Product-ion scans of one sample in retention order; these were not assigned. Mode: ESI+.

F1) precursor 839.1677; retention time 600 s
m/z | 146.9830 | 158.9598 | 226.9503 | 227.9565 | 294.9352 | 355.0607 | 362.9258 | 430.9148 | 709.5233 | 839.1777
Abundance | 6 | 26 | 100 | 7 | 12 | 6 | 42 | 23 | 9 | 75

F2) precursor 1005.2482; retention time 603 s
m/z | 158.9632 | 216.9241 | 226.9497 | 355.0759 | 356.0718 | 362.9268 | 1002.9758 | 1003.0366 | 1003.2503 | 1005.2452
Abundance | 2 | 2 | 10 | 3 | 5 | 7 | 3 | 3 | 100 | 97

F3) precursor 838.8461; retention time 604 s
m/z | 158.9600 | 226.9482 | 362.8714 | 362.9237 | 430.9115 | 431.9221 | 453.2417 | 498.9114 | 566.8836 | 768.5872
Abundance | 8 | 100 | 9 | 40 | 61 | 7 | 7 | 22 | 10 | 18

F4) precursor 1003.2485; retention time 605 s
m/z | 299.0623 | 355.0707 | 356.0697 | 357.0677 | 359.0304 | 360.0259 | 371.0916 | 373.1010 | 429.0843 | 1003.2505
Abundance | 3 | 6 | 4 | 4 | 3 | 2 | 3 | 2 | 2 | 100

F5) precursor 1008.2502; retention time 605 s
m/z | 1003.2482 | 1003.9422 | 1004.0242 | 1004.2478 | 1005.2480 | 1006.2487 | 1008.2466
Abundance | 5 | 1 | 2 | 58 | 100 | 66 | 17

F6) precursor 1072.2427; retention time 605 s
m/z | 467.1010 | 507.0963 | 541.1205 | 542.1226 | 543.1252 | 615.1399 | 1003.2494 | 1004.2506 | 1005.2532 | 1006.2470
Abundance | 23 | 41 | 100 | 52 | 34 | 29 | 49 | 53 | 42 | 27

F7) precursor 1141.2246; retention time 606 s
m/z | 507.0861 | 541.1239 | 542.1215 | 1003.1094 | 1003.2504 | 1004.2481 | 1005.2509 | 1006.2427 | 1007.2502 | 1008.2490
Abundance | 6 | 14 | 10 | 9 | 100 | 84 | 82 | 53 | 26 | 15

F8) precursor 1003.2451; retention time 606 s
m/z | 299.0616 | 355.0661 | 356.0678 | 357.0636 | 359.0258 | 371.0976 | 372.0938 | 373.0902 | 429.0885 | 1003.2455
Abundance | 3 | 7 | 4 | 3 | 2 | 3 | 2 | 2 | 2 | 100

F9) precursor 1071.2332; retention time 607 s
m/z | 467.1006 | 507.0902 | 541.1214 | 542.1199 | 543.1159 | 615.1375 | 1003.2505 | 1004.2519 | 1005.2472 | 1006.2498
Abundance | 34 | 40 | 100 | 50 | 30 | 32 | 55 | 52 | 49 | 26

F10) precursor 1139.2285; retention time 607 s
m/z | 362.9257 | 467.1122 | 541.1158 | 542.1236 | 1003.2357 | 1004.2438 | 1005.2452 | 1006.2360 | 1007.2506 | 1008.2039
Abundance | 8 | 8 | 9 | 10 | 98 | 100 | 63 | 52 | 21 | 9

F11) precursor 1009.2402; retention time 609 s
m/z | 226.9496 | 362.9238 | 1004.2548 | 1005.0474 | 1005.2457 | 1006.0602 | 1006.2458 | 1007.0776 | 1007.2468 | 1009.2410
Abundance | 9 | 5 | 8 | 5 | 92 | 6 | 100 | 5 | 83 | 12

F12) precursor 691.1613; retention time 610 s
m/z | 158.9615 | 167.0507 | 216.9218 | 225.0483 | 226.9505 | 361.0140 | 687.4419 | 689.0518 | 689.1566 | 691.1542
Abundance | 5 | 3 | 10 | 4 | 16 | 3 | 4 | 12 | 100 | 56

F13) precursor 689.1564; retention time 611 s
m/z | 167.0502 | 227.0357 | 239.0900 | 359.0285 | 360.0261 | 361.0249 | 685.4319 | 686.4383 | 687.4384 | 689.1560
Abundance | 6 | 6 | 5 | 9 | 9 | 9 | 11 | 14 | 5 | 100

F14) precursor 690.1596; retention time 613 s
m/z | 167.0500 | 216.9186 | 226.9454 | 355.0621 | 360.0244 | 361.0229 | 362.0242 | 686.4310 | 687.4532 | 690.1576
Abundance | 8 | 14 | 14 | 7 | 8 | 9 | 7 | 17 | 13 | 100

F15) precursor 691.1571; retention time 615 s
m/z | 158.9589 | 169.0471 | 184.0670 | 216.9223 | 226.9458 | 227.0349 | 361.0322 | 687.4448 | 689.1573 | 691.1548
Abundance | 13 | 6 | 8 | 21 | 20 | 6 | 5 | 6 | 100 | 45

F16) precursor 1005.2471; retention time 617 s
m/z | 158.9572 | 162.0404 | 226.8919 | 226.9491 | 362.9243 | 430.9001 | 460.8842 | 1002.9592 | 1003.2415 | 1005.2512
Abundance | 5 | 4 | 4 | 24 | 9 | 5 | 4 | 4 | 100 | 76

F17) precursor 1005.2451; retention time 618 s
m/z | 200.9424 | 226.8724 | 226.9518 | 270.9751 | 294.9374 | 362.9304 | 430.8976 | 498.9147 | 1003.2457 | 1005.2444
Abundance | 6 | 7 | 51 | 6 | 8 | 13 | 11 | 7 | 100 | 99

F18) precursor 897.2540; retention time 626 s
m/z | 216.9204 | 218.9126 | 226.9505 | 270.9730 | 299.0615 | 352.8928 | 354.8979 | 356.0698 | 362.9242 | 897.2504
Abundance | 24 | 10 | 48 | 9 | 14 | 9 | 11 | 10 | 10 | 100

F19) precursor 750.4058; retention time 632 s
m/z | 135.0011 | 158.9611 | 184.0704 | 226.9505 | 270.9724 | 709.2626 | 709.3816 | 710.3846 | 711.3723 | 712.3909
Abundance | 16 | 18 | 31 | 26 | 12 | 19 | 100 | 60 | 78 | 28

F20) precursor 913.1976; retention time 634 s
m/z | 158.9655 | 200.9495 | 226.9419 | 287.0144 | 299.0576 | 301.0510 | 357.0627 | 369.8894 | 430.8678 | 913.1964
Abundance | 8 | 13 | 25 | 6 | 7 | 9 | 11 | 7 | 7 | 100

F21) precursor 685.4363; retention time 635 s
m/z | 107.9586 | 158.9600 | 176.0575 | 200.9520 | 225.0218 | 226.9505 | 355.0774 | 359.0229 | 618.2928 | 685.4309
Abundance | 8 | 13 | 8 | 7 | 7 | 16 | 9 | 6 | 10 | 100

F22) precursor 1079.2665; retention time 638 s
m/z | 226.9478 | 284.9944 | 299.0547 | 302.0623 | 357.0665 | 362.9242 | 430.9205 | 1077.1317 | 1077.2688 | 1079.2734
Abundance | 18 | 5 | 5 | 4 | 7 | 7 | 5 | 13 | 92 | 100

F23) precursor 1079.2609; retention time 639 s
m/z | 226.9503 | 355.0659 | 356.0691 | 371.1102 | 373.1022 | 431.0811 | 1076.8998 | 1076.9789 | 1077.2614 | 1079.2640
Abundance | 3 | 2 | 2 | 2 | 2 | 2 | 1 | 2 | 96 | 100

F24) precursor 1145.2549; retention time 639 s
m/z | 541.1168 | 542.1199 | 543.1175 | 581.1112 | 582.1140 | 615.1375 | 1077.2697 | 1078.2700 | 1079.2671 | 1080.2566
Abundance | 100 | 51 | 31 | 37 | 21 | 43 | 30 | 40 | 36 | 21

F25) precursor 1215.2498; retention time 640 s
m/z | 541.1195 | 617.1347 | 1077.2626 | 1078.1339 | 1078.2687 | 1079.2516 | 1079.2781 | 1080.2614 | 1081.2568 | 1082.2521
Abundance | 17 | 11 | 93 | 10 | 100 | 75 | 81 | 72 | 36 | 12

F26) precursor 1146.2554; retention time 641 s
m/z | 467.0995 | 541.1204 | 542.1199 | 543.1169 | 581.1136 | 615.1374 | 1077.2683 | 1078.2616 | 1079.2700 | 1080.2651
Abundance | 29 | 100 | 52 | 36 | 33 | 25 | 38 | 38 | 42 | 26

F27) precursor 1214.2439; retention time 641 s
m/z | 541.1179 | 542.1326 | 615.1392 | 1077.1467 | 1077.2632 | 1078.2694 | 1079.2627 | 1080.2615 | 1081.2582 | 1082.2668
Abundance | 22 | 7 | 7 | 18 | 83 | 100 | 86 | 55 | 33 | 10

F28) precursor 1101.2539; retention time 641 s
m/z | 226.9510 | 467.1060 | 469.0875 | 541.1153 | 542.1025 | 543.1157 | 581.1041 | 615.1467 | 616.1365 | 656.1283
Abundance | 19 | 40 | 17 | 100 | 51 | 40 | 21 | 51 | 15 | 15

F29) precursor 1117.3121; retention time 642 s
m/z | 225.0387 | 226.9502 | 239.0951 | 299.0572 | 355.0684 | 356.0640 | 359.0219 | 371.0962 | 429.0836 | 430.0741
Abundance | 19 | 19 | 25 | 37 | 100 | 20 | 25 | 30 | 28 | 15

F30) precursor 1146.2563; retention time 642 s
m/z | 467.0971 | 541.1216 | 542.1196 | 543.1171 | 581.1146 | 615.1365 | 616.1429 | 1077.2621 | 1078.2648 | 1079.2635
Abundance | 28 | 100 | 54 | 43 | 36 | 43 | 32 | 43 | 46 | 41

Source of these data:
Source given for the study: animalia
Acquired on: maXis
Preparation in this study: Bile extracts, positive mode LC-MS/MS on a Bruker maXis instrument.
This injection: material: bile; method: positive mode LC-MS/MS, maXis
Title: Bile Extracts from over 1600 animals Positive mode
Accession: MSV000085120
